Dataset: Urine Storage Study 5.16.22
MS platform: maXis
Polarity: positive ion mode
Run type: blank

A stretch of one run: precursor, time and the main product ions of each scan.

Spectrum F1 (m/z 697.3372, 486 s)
660.2979,"0.074"
659.2878,"0.377"
639.3126,"0.067"
638.3103,"0.319"
637.3052,"0.805"
583.2486,"0.061"
582.2465,"0.333"
581.2429,"1.000"
526.1854,"0.065"
525.1802,"0.195"
469.1195,"0.033"
394.0886,"0.041"
393.0866,"0.121"
337.0239,"0.064"

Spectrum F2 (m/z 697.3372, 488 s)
660.2900,"0.080"
659.2866,"0.528"
639.3095,"0.081"
638.3064,"0.267"
637.3055,"0.662"
583.2428,"0.078"
582.2440,"0.238"
581.2420,"1.000"
526.1772,"0.099"
525.1799,"0.250"
469.1186,"0.043"
393.0822,"0.196"
337.0229,"0.132"
147.1130,"0.060"
137.0559,"0.050"

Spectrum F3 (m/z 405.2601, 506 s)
405.2616,"1.000"
361.3257,"0.050"
360.3234,"0.146"
165.0892,"0.055"
123.0385,"0.062"

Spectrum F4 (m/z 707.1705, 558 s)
707.1685,"1.000"
431.0872,"0.027"
372.1040,"0.020"
361.0317,"0.032"
360.0285,"0.018"
359.0625,"0.017"
358.0726,"0.022"
357.0678,"0.048"
356.0688,"0.028"
355.0698,"0.051"
325.1585,"0.018"
303.0150,"0.017"
301.0592,"0.031"
299.0657,"0.022"
297.0785,"0.020"
287.0033,"0.030"
285.0086,"0.023"
225.0652,"0.019"
224.0599,"0.017"
223.0931,"0.021"
223.0607,"0.030"
184.0726,"0.053"

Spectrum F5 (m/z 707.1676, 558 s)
707.1701,"1.000"
705.3642,"0.035"
361.0251,"0.061"
359.0235,"0.030"
357.0622,"0.116"
356.0754,"0.044"
355.0659,"0.102"
325.1638,"0.026"
301.0616,"0.034"
300.0587,"0.040"
299.0574,"0.051"
287.0076,"0.034"
237.1065,"0.029"
227.0401,"0.025"
223.0616,"0.052"
184.0717,"0.110"
179.0657,"0.038"
123.0392,"0.044"
121.0620,"0.031"
109.1038,"0.028"

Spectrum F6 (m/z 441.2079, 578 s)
439.2263,"0.321"
325.1617,"0.454"
295.1494,"0.329"
255.1176,"0.707"
251.0910,"0.321"
239.1471,"0.313"
237.1073,"0.418"
221.1152,"0.394"
195.0982,"0.365"
181.0825,"0.570"
179.0663,"0.478"
123.0387,"1.000"
121.0616,"0.546"
89.0589,"0.558"

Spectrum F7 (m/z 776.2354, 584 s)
503.1093,"0.057"
430.0882,"0.126"
429.0887,"0.261"
415.0345,"0.080"
373.0918,"0.083"
372.0996,"0.090"
371.1005,"0.215"
361.0222,"0.076"
360.0271,"0.129"
359.0280,"0.273"
357.0701,"0.163"
356.0696,"0.301"
355.0694,"1.000"
341.0154,"0.117"
300.0614,"0.092"
299.0613,"0.401"
297.0809,"0.081"
285.0085,"0.205"
281.0501,"0.189"
225.0449,"0.103"
223.0636,"0.228"
149.0435,"0.085"

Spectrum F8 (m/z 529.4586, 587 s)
529.4599,"1.000"
527.4400,"0.224"
527.2905,"0.058"
283.1224,"0.074"
255.1296,"0.058"
237.1041,"0.055"
209.0774,"0.062"
181.0789,"0.052"
177.1130,"0.055"
133.0836,"0.103"
123.0386,"0.133"
114.0668,"0.055"
89.0574,"0.068"

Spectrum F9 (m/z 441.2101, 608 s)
439.1917,"0.329"
281.1367,"0.333"
277.2200,"0.449"
239.1451,"0.556"
237.1099,"0.658"
211.0982,"0.526"
197.0764,"0.461"
195.0984,"0.889"
181.0816,"0.646"
179.0639,"0.376"
163.1101,"0.329"
137.0585,"0.483"
134.0381,"0.333"
133.0882,"0.385"
123.0401,"1.000"
121.0625,"0.649"
109.1010,"0.342"
89.0593,"0.513"

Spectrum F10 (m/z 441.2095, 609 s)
439.2293,"0.463"
439.1895,"0.426"
315.1792,"0.453"
311.1518,"0.616"
255.1194,"0.653"
251.1216,"0.600"
233.1842,"0.574"
209.0824,"0.631"
195.0948,"0.605"
194.0856,"0.474"
183.0588,"0.558"
181.0843,"0.784"
137.0574,"0.631"
135.0392,"0.426"
133.0838,"1.000"
123.0408,"0.763"
121.0612,"0.695"
114.0661,"0.411"

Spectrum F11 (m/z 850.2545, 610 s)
445.1225,"0.127"
430.0858,"0.112"
429.0867,"0.315"
373.0993,"0.072"
372.1010,"0.210"
371.1007,"0.322"
360.0284,"0.156"
359.0273,"0.447"
357.0684,"0.243"
356.0666,"0.369"
355.0703,"1.000"
341.0178,"0.148"
301.0595,"0.083"
300.0625,"0.156"
299.0602,"0.446"
297.0829,"0.075"
285.0148,"0.117"
281.0529,"0.111"
239.0942,"0.085"
225.0442,"0.141"
224.0640,"0.074"
223.0602,"0.241"

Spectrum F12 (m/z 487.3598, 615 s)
487.3598,"1.000"
485.3817,"0.051"
209.1164,"0.053"
209.0731,"0.065"
197.0755,"0.074"
181.0797,"0.080"
137.0581,"0.074"
125.0948,"0.048"
125.0193,"0.059"
123.0771,"0.065"
123.0383,"0.110"
89.0570,"0.054"
